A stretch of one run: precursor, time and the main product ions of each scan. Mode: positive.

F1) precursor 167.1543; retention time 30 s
<mz>84.960 102.971 120.981 125.071 125.986 139.123 143.997 167.154</mz>
<I>100 27 16 3 3 2 6 71</I>

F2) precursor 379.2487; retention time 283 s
<mz>89.060 241.122 269.151 297.149 315.123 315.159 333.132 343.155 361.129 361.166</mz>
<I>53 58 53 73 65 85 57 86 85 100</I>

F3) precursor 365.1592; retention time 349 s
<mz>157.101 171.116 255.139 301.144 319.154 329.138 329.175 347.149 347.186 365.157</mz>
<I>25 30 28 39 32 38 43 53 41 100</I>

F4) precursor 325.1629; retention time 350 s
<mz>107.086 109.065 123.081 133.101 159.117 243.138 261.149 289.143 307.154 325.162</mz>
<I>11 11 11 10 11 12 16 15 14 100</I>

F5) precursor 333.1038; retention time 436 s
<mz>81.070 95.086 107.086 109.102 133.101 230.046 279.231 315.158 315.195 333.103</mz>
<I>17 20 13 16 14 13 13 17 14 100</I>

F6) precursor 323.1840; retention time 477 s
<mz>95.086 107.086 109.065 109.101 119.086 123.081 259.170 287.164 305.174 323.183</mz>
<I>11 10 12 12 11 15 11 11 17 100</I>

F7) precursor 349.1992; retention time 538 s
<mz>91.055 93.070 95.086 107.086 109.102 117.070 119.086 121.102 331.189 349.198</mz>
<I>7 6 8 8 7 6 7 7 11 100</I>

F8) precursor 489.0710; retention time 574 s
<mz>95.086 105.070 107.086 109.102 119.086 123.081 133.101 361.235 418.995 489.072</mz>
<I>14 13 14 15 15 13 19 14 18 100</I>

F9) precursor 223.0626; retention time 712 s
<mz>91.035 122.001 187.818 203.996 223.064</mz>
<I>7 8 7 7 100</I>

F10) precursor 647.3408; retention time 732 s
<mz>93.064 151.119 385.178 527.390 647.341</mz>
<I>3 3 4 15 100</I>

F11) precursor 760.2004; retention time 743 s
<mz>91.058 223.064 225.043 285.010 299.062 355.070 359.029 371.101 373.081 429.087</mz>
<I>49 50 38 51 100 100 21 30 19 17</I>

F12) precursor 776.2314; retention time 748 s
<mz>91.058 167.055 223.063 225.043 285.009 299.061 355.070 359.028 371.101 429.088</mz>
<I>55 23 31 28 64 86 100 57 26 22</I>

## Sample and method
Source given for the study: environmental samples
Acquired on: Q Exactive
Sample: material: seawater dissolved organic matter; depth (m): 12; extract: solid phase extraction (PPL), methanol elution; method: C18 reverse phase, Q Exactive; setting: nearshore
Title: DOM samples from Aruba 2019
Repository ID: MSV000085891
